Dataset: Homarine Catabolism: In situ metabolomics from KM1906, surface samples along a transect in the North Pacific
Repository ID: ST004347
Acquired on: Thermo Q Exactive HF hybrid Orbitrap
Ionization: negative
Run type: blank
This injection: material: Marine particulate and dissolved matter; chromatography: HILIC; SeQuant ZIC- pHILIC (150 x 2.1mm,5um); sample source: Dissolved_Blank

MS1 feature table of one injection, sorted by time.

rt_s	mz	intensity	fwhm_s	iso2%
342	88.003	6.4e4	11	-
342	165.040	5.7e4	6	-
342	170.996	5.5e4	10	-
343	139.058	2.1e5	29	-
343	144.975	6.7e4	9	-
343	107.049	6.1e4	21	-
343	168.049	6.0e4	5	-
344	107.035	2.6e5	5	-
344	145.051	1.3e5	15	-
344	122.071	8.6e4	9	-
345	91.039	5.3e4	9	-
346	88.039	6.8e4	30	-
346	91.980	4.2e4	7	-
347	227.202	9.4e4	77	-
347	94.931	5.3e4	9	-
347	149.094	4.4e4	15	-
347	94.962	4.1e4	8	-
348	117.055	1.2e5	19	-
348	171.102	6.2e4	18	-
348	169.086	5.9e4	8	-
348	123.982	4.8e4	7	-
348	228.050	4.5e4	11	-
349	234.921	4.6e4	6	-
350	261.150	6.3e4	7	-
351	206.163	8.1e4	88	-
352	249.970	5.7e4	18	-
353	130.040	1.7e5	11	-
353	346.924	1.4e5	22	-
353	121.051	1.3e5	17	-
353	131.035	9.8e4	11	-
353	103.039	8.6e4	40	-
354	96.008	5.4e4	7	-
355	227.057	1.7e5	22	-
355	271.965	6.5e4	12	-
355	95.983	5.3e4	9	-
355	132.056	3.4e5	6	-
355	175.061	8.8e4	7	-
355	238.127	8.0e4	27	-
356	168.049	7.8e4	16	-
356	113.060	6.2e4	26	-
358	212.235	3.1e5	13	-
358	268.946	2.3e5	27	-
358	96.992	7.7e4	22	-
359	283.629	7.5e4	49	-
359	88.003	5.1e4	7	-
360	157.086	5.8e4	10	-
361	79.956	1.3e5	24	-
361	185.081	6.4e4	8	-
361	129.018	4.7e4	8	-
362	370.869	7.1e4	21	-
362	183.102	5.1e4	7	-
362	195.939	4.1e4	6	-
363	281.249	1.2e5	64	-
364	101.060	3.4e5	123	-
364	211.912	3.4e5	12	-
364	61.017	3.1e5	14	-
364	212.241	1.2e5	28	-
364	94.931	8.2e4	16	-
364	332.884	6.3e4	15	-
364	63.961	6.0e4	65	-
364	292.192	5.5e4	8	-
364	91.980	4.9e4	5	-
365	145.051	2.5e5	5	-
365	65.013	2.5e5	3	-
365	120.056	2.4e5	6	-
365	92.024	2.4e5	6	-
365	68.013	1.7e5	9	-
365	163.062	1.4e5	8	-
365	159.066	1.4e5	4	-
365	81.045	1.2e5	17	-
365	118.040	1.1e5	10	-
365	171.067	1.1e5	6	-
365	138.066	9.7e4	23	-
365	99.019	9.3e4	21	-
365	215.082	7.6e4	8	-
365	88.039	6.4e4	27	-
365	96.008	6.2e4	4	-
365	62.970	5.3e4	8	-
366	86.024	1.8e5	5	-
366	136.051	1.3e5	7	-
367	61.036	7.0e4	30	-
367	112.998	6.3e4	14	-
367	206.046	4.4e4	8	-
368	135.035	7.1e4	24	-
368	107.049	5.7e4	8	-
368	211.787	4.2e4	10	-
369	146.024	5.8e4	25	-
370	188.939	6.7e4	24	-
371	183.983	1.1e5	34	-
371	311.902	7.6e4	14	-
372	239.140	1.3e5	64	-
374	145.051	2.5e5	7	-
374	221.154	1.0e5	12	-
374	163.062	1.0e5	5	-
374	100.039	7.0e4	21	-
375	164.035	2.2e5	36	-
375	122.071	1.0e5	31	-
375	188.035	9.1e4	45	-
375	99.044	6.5e4	34	-
375	94.931	5.7e4	9	-
377	87.008	7.0e4	37	-
378	144.975	5.1e4	13	-
379	146.965	5.5e4	8	-
382	122.966	6.7e4	55	-
382	93.017	4.7e4	9	-
383	145.051	3.3e5	6	-
383	120.056	3.0e5	8	-
383	105.045	2.6e5	8	-
383	148.051	2.2e5	9	-
383	118.040	2.0e5	7	-
383	134.035	1.7e5	10	-
383	215.082	6.7e4	7	-
383	114.935	4.6e4	11	-
384	117.091	1.0e5	46	-
385	107.049	5.8e4	7	-
385	116.034	7.0e4	28	-
387	92.024	3.1e5	8	-
387	81.045	1.3e5	6	-
387	107.024	1.2e5	14	-
387	138.066	1.1e5	12	-
387	110.035	1.0e5	8	-
388	188.093	6.9e4	26	-
388	188.939	6.9e4	12	-
389	113.060	5.9e4	14	-
391	119.053	3.1e5	36	-
391	87.008	8.0e4	33	-
391	88.039	7.4e4	16	-
391	170.996	5.2e4	18	-
393	88.003	5.1e4	16	-
395	166.956	6.2e4	12	-
395	411.090	6.1e4	4	-
396	93.017	7.4e4	6	-
396	284.980	6.8e4	8	-
396	375.964	5.0e4	9	-
397	146.097	7.2e4	38	-
397	61.027	6.8e4	5	-
397	158.016	6.4e4	7	-
397	201.001	5.4e4	21	-
397	114.935	5.4e4	7	-
397	249.970	5.4e4	7	-
397	123.976	5.1e4	13	-
397	174.961	5.1e4	6	-
398	82.040	3.0e5	4	-
398	212.235	2.4e5	7	-
398	82.029	2.0e5	18	-
398	135.970	9.3e4	37	-
398	93.019	9.3e4	6	-
398	157.011	9.2e4	33	-
398	168.049	7.9e4	65	-
398	283.630	7.8e4	31	-
398	63.961	5.1e4	18	-
398	129.018	4.5e4	7	-
399	221.984	1.9e5	20	-
399	227.051	1.0e5	28	-
399	202.006	1.0e5	19	-
399	115.003	7.5e4	65	-
400	212.132	1.4e5	25	-
400	188.093	7.7e4	11	-
401	117.055	1.0e5	28	-
401	261.977	1.0e5	21	-
401	112.998	8.1e4	26	-
403	101.023	1.3e5	78	-
403	93.019	7.1e4	7	-
404	284.980	8.0e4	12	-
404	123.908	4.9e4	10	-
405	451.945	1.6e5	26	-
405	122.071	9.8e4	12	-
405	395.949	8.1e4	19	-
406	61.969	5.7e4	6	-
406	88.003	4.5e4	7	-
407	212.240	1.6e5	20	-
407	107.024	1.5e5	14	-
407	95.024	1.2e5	10	-
407	111.019	1.2e5	17	-
407	96.056	7.4e4	8	-
407	99.019	7.1e4	8	-
407	206.046	6.5e4	8	-
408	125.035	7.1e4	10	-
408	61.037	6.7e4	8	-
409	86.024	1.8e5	17	-
409	215.082	8.6e4	6	-
409	206.163	7.0e4	13	-
410	145.051	2.4e5	11	-
410	65.013	2.4e5	11	-
410	150.066	2.1e5	19	-
410	81.045	1.9e5	14	-
410	134.035	1.9e5	12	-
410	212.132	1.4e5	14	-
410	227.202	9.0e4	15	-
410	173.082	7.8e4	13	-
410	100.039	7.3e4	15	-
410	228.932	6.7e4	7	-
411	158.016	6.2e4	16	-
413	120.056	2.5e5	9	-
413	130.040	2.2e5	17	-
413	171.067	2.1e5	12	-
413	157.051	1.6e5	15	-
413	118.040	1.5e5	15	-
413	133.051	1.5e5	14	-
413	175.062	1.5e5	8	-
413	163.062	1.4e5	19	-
413	159.067	1.2e5	11	-
413	131.035	1.1e5	10	-
413	186.078	9.8e4	13	-
413	162.066	9.7e4	10	-
413	147.067	9.7e4	17	-
413	177.078	8.9e4	13	-
413	146.071	6.6e4	11	-
413	99.044	5.3e4	7	-
414	212.876	1.5e5	38	-
414	119.034	8.7e4	20	-
414	143.070	8.6e4	32	-
415	131.009	1.5e5	20	-
415	93.017	4.7e4	7	-
415	61.001	3.3e5	6	-
415	61.036	8.0e4	6	-
415	124.051	7.9e4	17	-
415	166.957	6.0e4	7	-
416	61.017	3.4e5	13	-
417	211.912	3.4e5	16	-
417	411.090	6.2e4	14	-
418	123.976	5.1e4	14	-
419	61.037	7.2e4	13	-
420	61.998	2.3e5	34	-
421	169.098	1.2e5	12	-
421	212.130	1.2e5	7	-
421	144.975	6.5e4	15	-
423	293.892	8.9e4	13	-
423	300.904	7.8e4	31	-
423	130.014	6.5e4	17	-
424	312.899	9.4e4	27	-
425	81.045	1.7e5	6	-
425	99.019	7.7e4	18	-
426	197.999	1.1e5	28	-
426	88.003	6.9e4	6	-
426	254.907	5.3e4	17	-
428	63.961	6.6e4	12	-
428	157.086	5.0e4	6	-
429	354.866	9.4e4	34	-
430	120.056	3.4e5	4	-
430	121.051	3.4e5	4	-
430	92.024	3.4e5	6	-
430	105.045	3.1e5	4	-
430	130.040	3.0e5	5	-
430	118.040	2.8e5	5	-
430	134.035	2.7e5	4	-
430	131.035	2.6e5	5	-
430	163.062	2.5e5	3	-
430	171.067	2.4e5	4	-
430	123.055	2.4e5	4	-
430	147.067	2.3e5	5	-
430	148.051	2.3e5	6	-
430	133.051	2.3e5	4	-
430	136.051	2.3e5	5	-
430	159.067	2.0e5	8	-
430	68.013	2.0e5	12	-
430	186.078	1.7e5	5	-
430	110.035	1.6e5	4	-
430	107.024	1.5e5	3	-
430	111.055	1.3e5	17	-
430	95.024	1.2e5	9	-
430	161.045	1.2e5	25	-
430	138.066	1.1e5	22	-
430	137.035	1.1e5	36	-
430	189.077	9.5e4	12	-
430	195.939	8.2e4	21	-
430	96.008	8.1e4	26	-
430	72.992	7.5e4	6	-
430	116.034	5.8e4	8	-
431	99.044	7.3e4	28	-
432	61.969	7.6e4	17	-
432	206.163	7.1e4	16	-
432	122.071	6.7e4	18	-
432	187.072	6.2e4	13	-
432	109.941	6.1e4	23	-
433	96.959	1.3e5	199	-
433	94.931	8.4e4	17	-
433	117.928	6.9e4	10	-
434	366.035	4.1e4	6	-
435	281.249	9.1e4	16	-
436	212.133	1.4e5	13	-
436	210.932	7.1e4	7	-
436	135.035	6.1e4	16	-
438	227.202	5.4e4	9	-
438	88.003	4.7e4	6	-
438	136.936	6.2e4	14	-
439	113.060	4.9e4	10	-
440	214.018	1.3e5	25	-
440	93.018	1.1e5	9	-
440	178.996	9.0e4	21	-
440	112.998	7.7e4	24	-
440	170.027	5.5e4	6	-
441	82.040	2.4e5	6	-
441	195.052	2.4e5	25	-
441	82.029	2.2e5	5	-
441	148.051	2.2e5	8	-
441	121.051	1.6e5	17	-
441	65.997	1.5e5	26	-
441	157.051	1.5e5	17	-
441	124.051	1.2e5	13	-
441	95.024	1.1e5	16	-
441	186.078	1.0e5	7	-
441	189.077	9.9e4	9	-
441	115.003	6.9e4	68	-
441	87.008	4.7e4	22	-
441	129.018	4.2e4	7	-
442	117.018	8.9e4	15	-
442	109.941	5.7e4	19	-
443	212.240	1.1e5	12	-
443	135.035	7.2e4	32	-
444	147.067	1.1e5	15	-
444	283.630	8.2e4	38	-
444	143.070	5.6e4	13	-
444	61.116	5.0e4	10	-
445	111.019	6.9e4	23	-
446	227.049	1.1e5	54	-
446	173.046	4.7e4	7	-
448	107.049	8.1e4	28	-
448	354.866	7.4e4	7	-
448	123.976	4.6e4	20	-
448	120.056	2.1e5	18	-
448	130.040	2.0e5	17	-
448	131.035	1.6e5	15	-
448	167.057	1.3e5	16	-
448	133.051	1.2e5	16	-
448	164.035	1.1e5	59	-
448	122.071	8.2e4	37	-
448	121.040	6.6e4	6	-
448	177.078	6.2e4	7	-
448	123.930	5.4e4	7	-
449	178.071	1.9e5	17	-
449	128.034	1.5e5	28	-
449	172.991	1.2e5	16	-
449	138.066	1.1e5	13	-
449	146.045	1.0e5	17	-
449	169.086	8.0e4	8	-
449	215.082	7.4e4	15	-
449	170.027	6.8e4	6	-
449	249.970	6.1e4	10	-
450	116.071	1.2e5	21	-
450	144.066	8.6e4	18	-
450	195.906	6.4e4	6	-
450	293.891	6.0e4	8	-
451	169.098	1.0e5	20	-
451	93.020	5.9e4	13	-
452	103.039	1.3e5	23	-
453	188.093	9.7e4	97	-
453	120.044	5.5e4	6	-
453	146.024	5.3e4	8	-
454	113.023	5.2e4	9	-
455	284.268	1.0e5	16	-
456	212.235	2.1e5	11	-
456	157.011	8.6e4	18	-
456	63.961	5.0e4	18	-
457	141.000	3.3e5	169	-
457	212.017	1.5e5	94	-
458	211.912	2.8e5	12	-
458	170.996	1.2e5	11	-
458	212.240	1.1e5	21	-
458	119.034	6.9e4	11	-
458	112.998	4.7e4	5	-
459	61.000	3.4e5	13	-
459	212.130	1.3e5	9	-
459	117.091	1.2e5	27	-
459	195.939	8.9e4	33	-
459	96.008	8.7e4	8	-
460	210.932	6.6e4	16	-
461	133.051	1.3e5	16	-
461	111.055	8.6e4	7	-
461	129.018	5.3e4	11	-
461	195.906	6.7e4	6	-
462	249.970	6.3e4	10	-
463	168.049	1.2e5	65	-
463	61.969	7.3e4	10	-
463	281.249	5.4e4	9	-
464	61.998	2.8e5	178	-
464	312.899	1.2e5	45	-
464	150.066	1.1e5	10	-
464	286.912	8.8e4	30	-
464	215.082	5.7e4	9	-
464	194.012	5.5e4	6	-
465	94.029	1.6e5	22	-
465	111.019	8.2e4	11	-
466	103.998	1.3e5	79	-
467	228.070	2.9e5	5	-
467	146.024	5.0e4	7	-
468	254.907	6.9e4	12	-
468	65.997	5.9e4	11	-
469	233.924	2.1e5	56	-
469	134.972	2.0e5	36	-
469	311.902	1.8e5	39	-
469	95.975	1.7e5	81	-
469	109.941	7.6e4	11	-
470	117.928	5.5e4	7	-
470	123.930	4.3e4	9	-
471	298.914	7.1e4	7	-
471	146.097	6.2e4	16	-
471	63.961	5.4e4	18	-
472	206.101	1.2e5	18	-
472	94.931	8.3e4	12	-
